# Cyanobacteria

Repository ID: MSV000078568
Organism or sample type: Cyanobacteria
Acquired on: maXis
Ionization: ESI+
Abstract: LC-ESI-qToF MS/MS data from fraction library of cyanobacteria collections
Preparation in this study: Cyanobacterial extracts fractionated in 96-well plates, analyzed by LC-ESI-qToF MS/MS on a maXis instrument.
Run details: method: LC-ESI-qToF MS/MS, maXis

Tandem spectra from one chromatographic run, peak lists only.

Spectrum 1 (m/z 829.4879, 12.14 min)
MZ                  relative abundance
109.104             45
130.164             41
135.002             41
162.128             40
164.143             98
171.059             35
173.073             36
216.917             41
219.105             37
226.952             68
265.976             35
282.962             40
294.134             39
345.960             36
350.268             59
356.261             41
379.233             37
379.916             35
411.160             43
430.920             100
431.281             38
463.288             51
486.927             44
511.834             37
517.271             51
518.266             77
560.389             37
625.420             35
626.849             39
634.844             42
692.602             37
700.462             42
782.345             36
825.762             37
827.541             55
827.594             41

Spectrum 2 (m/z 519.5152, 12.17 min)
MZ                  relative abundance
172.117             32
175.952             25
227.960             27
245.936             37
265.969             39
266.287             22
268.295             27
269.289             28
270.279             29
270.315             46
271.320             25
283.256             26
300.967             28
329.166             28
384.872             23
385.200             27
396.116             24
406.290             30
407.245             26
441.298             28
455.326             34
464.531             23
478.167             23
505.074             25
516.331             24
516.481             34
517.226             37
517.375             100

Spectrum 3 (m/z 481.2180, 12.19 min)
MZ                  relative abundance
107.964             29
149.018             29
156.175             30
200.113             37
226.951             75
227.247             30
243.055             32
243.940             27
254.281             30
259.283             26
264.174             28
296.297             27
314.083             30
323.132             29
326.869             31
338.371             43
357.112             28
372.183             49
413.276             28
439.145             28
441.294             100
442.302             56
478.252             36
478.309             27
479.188             34
479.317             35
479.367             40
479.540             39

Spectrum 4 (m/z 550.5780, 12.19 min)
MZ                  relative abundance
130.170             10
136.113             11
173.081             10
188.106             9
226.951             13
240.281             9
243.949             13
253.069             9
254.296             21
256.273             11
268.297             11
269.298             10
282.321             9
298.350             18
321.246             12
362.941             9
385.234             9
416.253             9
464.524             11
477.278             9
479.406             11
481.265             15
486.261             9
490.151             12
492.202             9
492.558             11
496.556             9
504.258             10
506.584             9
508.548             100
509.543             25
530.366             9
530.490             8
547.595             10
548.579             13
548.656             8

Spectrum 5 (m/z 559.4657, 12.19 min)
MZ                  relative abundance
130.159             65
150.131             80
197.977             56
216.936             67
218.092             55
226.951             100
270.982             62
276.152             59
276.833             58
337.134             82
352.903             67
354.916             62
384.715             73
417.249             55
430.367             59
434.882             59
447.330             55
490.310             62
498.898             64
511.589             68
514.343             64
515.328             50
516.331             64
526.141             55
540.300             55
556.541             59
557.098             97
557.311             70
557.487             48

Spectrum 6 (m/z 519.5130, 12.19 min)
MZ                  relative abundance
162.143             47
186.888             46
215.141             53
226.828             41
227.965             54
240.263             74
246.082             61
265.959             44
268.302             100
270.313             52
271.306             42
292.178             47
292.202             48
318.890             43
323.193             42
337.150             40
341.239             48
344.998             43
381.283             38
385.894             38
386.954             47
406.240             69
436.510             41
441.320             45
442.292             38
453.799             47
455.301             42
455.730             40
477.231             47
482.320             48
485.783             47
503.303             41
516.507             51
517.371             60
517.468             54
517.525             39

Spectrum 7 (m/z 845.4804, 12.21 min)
MZ                  relative abundance
107.970             8
158.964             11
216.920             11
223.130             8
226.949             34
233.127             9
362.927             9
447.215             27
448.217             8
461.230             40
462.238             23
463.238             11
473.219             8
490.272             14
494.560             13
499.311             9
517.259             100
518.264             34
519.261             12
535.271             9
548.270             12
549.283             21
568.312             9
577.275             13
592.298             8
602.287             9
603.292             99
604.292             51
605.288             10
814.536             13
827.542             9
827.583             8
828.556             15
842.630             9
843.508             13
843.629             12

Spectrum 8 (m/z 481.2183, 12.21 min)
MZ                  relative abundance
151.134             25
158.152             24
212.235             22
226.951             25
239.122             20
254.282             19
255.296             24
268.286             25
271.001             27
312.069             19
343.125             18
362.944             18
393.276             20
436.181             17
438.307             21
441.297             100
442.296             22
442.314             18
445.051             22
446.298             20
464.507             18
478.282             21
478.313             18
478.364             18
479.241             12
479.331             19

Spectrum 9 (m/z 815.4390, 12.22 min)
MZ                  relative abundance
135.103             10
150.127             100
151.132             16
158.185             9
166.083             11
189.089             8
226.953             33
231.172             11
288.124             10
295.171             8
320.230             8
375.289             8
390.264             8
392.243             9
399.217             8
399.248             8
402.215             8
430.913             14
430.949             9
434.342             9
441.302             8
487.388             11
535.403             10
536.262             13
537.486             8
585.491             8
587.457             9
660.813             9
676.871             13
745.493             8
811.671             12
811.714             11
812.745             9
813.448             9
813.566             16
813.659             8

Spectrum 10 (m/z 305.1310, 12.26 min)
MZ                  relative abundance
129.985             64
145.938             87
170.079             87
174.802             87
188.153             91
212.237             85
213.245             70
239.083             81
303.093             85
303.125             100
303.150             70

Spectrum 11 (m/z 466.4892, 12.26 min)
MZ                  relative abundance
149.019             46
150.126             35
158.963             32
216.193             44
226.957             52
227.956             44
228.245             42
242.249             67
242.284             37
243.207             32
243.936             23
259.910             59
265.963             63
268.297             37
326.337             35
329.125             37
341.151             42
362.923             40
389.093             32
391.264             36
397.185             47
427.287             40
428.278             41
429.258             54
463.278             82
463.773             100
464.289             50
464.319             50
464.432             37
464.483             36

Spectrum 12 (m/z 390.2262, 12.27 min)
MZ                  relative abundance
149.024             32
166.088             32
167.090             42
169.001             39
206.942             42
222.110             44
226.945             32
320.185             34
321.136             33
335.217             30
355.903             38
387.103             37
387.256             32
387.366             32
388.243             100
388.409             44

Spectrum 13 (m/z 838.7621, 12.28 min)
MZ                  relative abundance
129.991             9
136.111             9
158.966             17
162.047             12
173.079             10
226.952             100
227.131             10
255.945             12
259.279             10
265.962             10
294.939             10
299.150             10
354.284             11
362.928             37
363.931             10
374.270             10
376.257             16
430.918             25
433.171             12
447.886             10
464.358             9
471.101             10
498.901             30
517.264             21
566.893             28
581.451             13
603.300             18
634.882             21
702.867             27
770.851             18
771.473             11
771.662             10
772.670             10
778.653             9
818.779             10
836.462             10

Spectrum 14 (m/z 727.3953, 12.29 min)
MZ                  relative abundance
130.993             8
139.077             8
158.960             12
162.136             8
187.057             7
189.136             6
226.950             15
235.000             6
243.952             6
251.133             6
254.169             7
273.184             10
297.096             10
301.225             9
319.911             6
344.141             8
354.171             7
361.268             7
374.273             12
385.250             6
390.262             7
392.063             9
413.992             7
431.913             6
454.164             9
585.526             7
595.898             10
639.579             7
682.506             6
685.433             100
686.433             56
687.447             20
689.577             13
690.466             9
725.427             9
725.634             8

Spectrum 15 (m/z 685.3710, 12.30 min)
MZ                  relative abundance
136.112             11
150.128             22
158.965             14
204.116             14
216.106             15
226.957             24
265.961             21
271.098             12
292.230             11
293.251             12
294.951             12
319.190             13
331.169             12
362.929             12
364.103             11
376.249             13
378.916             12
388.256             16
405.917             11
406.258             12
430.914             11
453.988             13
463.293             11
463.867             12
467.418             12
497.298             12
508.429             11
548.495             13
574.365             12
604.484             12
605.910             11
659.748             13
662.767             17
683.433             100
683.521             23
683.767             16

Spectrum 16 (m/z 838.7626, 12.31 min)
MZ                  relative abundance
123.119             9
129.989             9
150.129             10
158.964             18
164.034             9
173.075             19
203.068             9
226.951             100
227.957             9
257.945             11
269.231             9
291.197             10
295.022             11
362.940             19
375.245             10
379.916             9
430.913             47
434.258             10
441.318             9
481.331             9
489.278             9
498.895             16
517.265             15
522.605             14
546.015             10
566.889             29
567.443             10
603.294             14
617.887             11
634.867             17
635.880             16
702.862             29
712.504             9
770.919             10
772.401             9
773.573             12

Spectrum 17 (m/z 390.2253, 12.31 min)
MZ                  relative abundance
133.088             60
156.133             54
166.081             66
184.204             57
207.123             76
217.084             55
235.098             66
242.842             67
317.125             61
320.871             79
321.175             72
327.313             64
329.805             100
343.114             58
371.214             100
387.277             57
388.110             51
388.244             46
388.456             60

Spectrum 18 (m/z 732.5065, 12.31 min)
MZ                  relative abundance
107.964             23
150.129             32
158.964             50
192.096             25
226.951             95
243.940             31
255.943             23
292.965             27
306.177             23
311.292             23
350.193             26
357.204             26
362.930             100
372.250             25
374.266             70
375.267             45
376.284             22
378.882             30
380.898             25
381.119             31
391.265             22
406.262             27
430.912             36
439.339             23
456.901             32
471.928             32
528.917             40
573.445             24
664.457             23
664.556             33
668.861             26
669.180             23
687.448             28
729.003             32
729.457             33
729.563             27

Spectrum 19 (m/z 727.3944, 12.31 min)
MZ                  relative abundance
158.967             8
159.965             6
207.103             7
215.145             6
222.116             6
226.952             12
234.994             7
243.171             6
265.967             9
290.926             6
294.954             8
315.214             6
321.173             6
329.240             6
362.931             11
374.270             22
390.279             7
393.204             10
434.312             8
511.569             6
526.813             6
595.065             7
656.349             6
657.375             6
660.597             6
661.448             6
685.437             100
686.439             37
686.568             6
687.441             16
705.855             7
711.114             6
723.484             6
724.509             7
725.570             6
725.674             12

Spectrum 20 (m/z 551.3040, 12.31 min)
MZ                  relative abundance
130.159             51
133.088             24
158.968             35
186.112             22
217.072             27
217.113             27
226.950             27
226.974             23
243.947             27
268.302             24
282.315             57
287.151             24
298.348             27
300.864             27
322.315             24
326.055             28
345.014             24
345.258             23
362.939             23
419.277             23
465.523             37
473.130             25
481.264             72
482.519             28
492.559             23
506.560             27
508.546             100
509.548             72
520.578             26
520.618             26
531.455             27
534.542             23
547.746             24
548.495             51
549.364             23
549.478             41

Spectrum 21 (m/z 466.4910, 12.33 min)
MZ                  relative abundance
107.968             45
158.965             27
163.088             40
171.002             28
172.117             39
197.977             29
223.146             31
226.251             33
226.955             70
241.272             29
242.281             27
243.285             27
243.937             35
256.299             32
265.962             100
270.273             27
311.102             33
333.948             33
338.167             31
353.802             33
389.303             27
390.262             27
397.289             42
428.283             34
463.216             27
463.287             48
463.781             56
464.154             35
464.197             33
464.308             96
464.383             30

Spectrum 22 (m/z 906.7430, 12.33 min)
MZ                  relative abundance
158.963             10
189.162             8
226.952             100
228.957             13
294.931             13
302.972             8
347.127             8
351.209             8
362.928             25
399.207             14
429.094             8
430.914             18
441.326             8
449.286             10
461.235             11
494.562             13
498.903             15
504.926             10
505.231             9
520.243             9
522.262             9
566.892             22
575.258             10
606.267             13
606.308             11
607.286             11
634.883             10
636.882             13
661.302             13
662.297             9
702.874             16
770.854             14
887.502             8
902.698             9
903.566             29
904.565             26

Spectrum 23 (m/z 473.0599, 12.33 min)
MZ                  relative abundance
116.054             23
117.057             14
122.092             32
129.147             14
161.124             13
166.092             16
172.115             100
200.956             12
203.060             12
226.951             28
265.967             28
267.958             16
270.980             13
271.042             16
288.024             16
293.964             16
298.975             13
312.317             12
336.257             15
338.050             13
338.962             15
349.255             13
395.166             14
403.188             15
405.120             14
405.312             12
406.246             13
434.295             12
459.275             16
469.243             14
470.381             17
471.106             96
471.179             15
471.314             19
471.359             29
471.429             12

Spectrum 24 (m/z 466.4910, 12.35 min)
MZ                  relative abundance
122.100             13
158.965             17
171.001             17
175.959             13
185.074             14
193.009             13
197.986             17
226.951             34
242.288             14
243.944             17
265.960             100
283.187             15
294.175             17
312.081             14
314.162             16
325.063             14
327.190             20
329.233             15
336.245             18
354.812             20
362.918             13
395.158             19
405.307             14
409.053             14
411.466             17
430.929             23
433.283             20
460.073             13
463.292             80
463.776             68
463.900             15
464.213             14
464.309             26

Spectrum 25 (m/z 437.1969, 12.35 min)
MZ                  relative abundance
129.991             10
134.999             14
175.045             11
188.981             10
214.960             10
216.933             9
232.979             10
300.966             14
331.168             9
351.160             10
362.923             12
369.196             12
369.333             14
371.161             22
372.172             12
374.266             19
375.272             8
394.304             11
430.277             12
434.289             100
435.233             13
435.291             87
435.482             10

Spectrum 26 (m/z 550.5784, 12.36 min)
MZ                  relative abundance
130.160             38
150.130             37
189.090             29
209.040             29
226.948             33
226.978             30
243.954             51
264.271             31
265.956             31
269.988             32
282.282             29
282.314             30
288.156             35
298.346             33
311.003             29
322.339             28
332.066             35
343.116             29
391.303             35
414.005             33
429.976             38
441.291             28
456.835             30
464.514             59
481.138             36
490.518             29
492.554             56
503.848             28
508.540             65
509.565             32
526.055             33
538.970             33
548.347             32
548.498             100
548.594             90

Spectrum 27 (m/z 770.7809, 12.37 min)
MZ                  relative abundance
108.083             13
150.126             7
158.966             27
193.163             9
226.952             100
228.949             7
243.176             8
270.987             7
294.325             8
351.287             7
362.931             35
379.938             8
401.947             8
430.916             45
430.966             8
447.895             8
494.562             8
495.328             8
498.902             57
499.469             8
509.540             8
516.299             15
517.285             11
540.897             7
543.447             7
566.892             39
634.873             25
686.472             7
702.865             9
726.531             8
744.852             8
754.650             8
767.632             8
768.553             9
768.624             14
768.712             12

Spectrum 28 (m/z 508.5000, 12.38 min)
MZ                  relative abundance
158.969             35
193.064             27
216.919             26
226.250             28
240.290             41
243.946             27
245.063             29
255.290             33
256.271             100
259.115             29
268.313             36
284.285             28
284.314             28
285.057             44
295.196             43
301.964             29
317.116             28
340.380             33
351.164             33
362.934             28
368.974             31
370.956             31
372.176             37
373.216             32
389.114             26
393.143             31
395.197             26
409.274             26
430.917             26
441.249             28
441.298             59
465.551             33
471.107             37
505.367             52
505.560             28
506.551             30

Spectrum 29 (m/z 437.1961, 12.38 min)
MZ                  relative abundance
122.094             13
144.096             15
150.026             17
184.892             13
201.076             14
239.144             14
265.957             11
287.980             14
300.967             29
301.170             18
303.983             15
308.139             16
317.212             16
320.862             16
368.970             13
370.879             12
371.160             29
374.264             33
375.274             26
376.201             15
376.282             17
419.390             17
434.247             14
434.289             100
435.148             18
435.204             16
435.291             69
435.458             11

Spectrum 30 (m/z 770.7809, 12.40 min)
MZ                  relative abundance
108.081             14
129.985             14
133.025             7
150.135             7
158.964             22
226.952             100
243.942             8
294.936             9
302.105             7
339.264             8
360.262             8
362.927             22
363.926             11
391.247             10
415.304             8
430.913             47
431.911             8
432.114             8
432.910             9
441.762             9
445.268             9
446.273             8
494.574             9
498.899             68
499.905             11
500.899             8
516.295             22
517.289             12
537.904             8
566.888             43
605.892             7
634.868             25
701.408             11
702.871             18
704.281             9
767.605             8
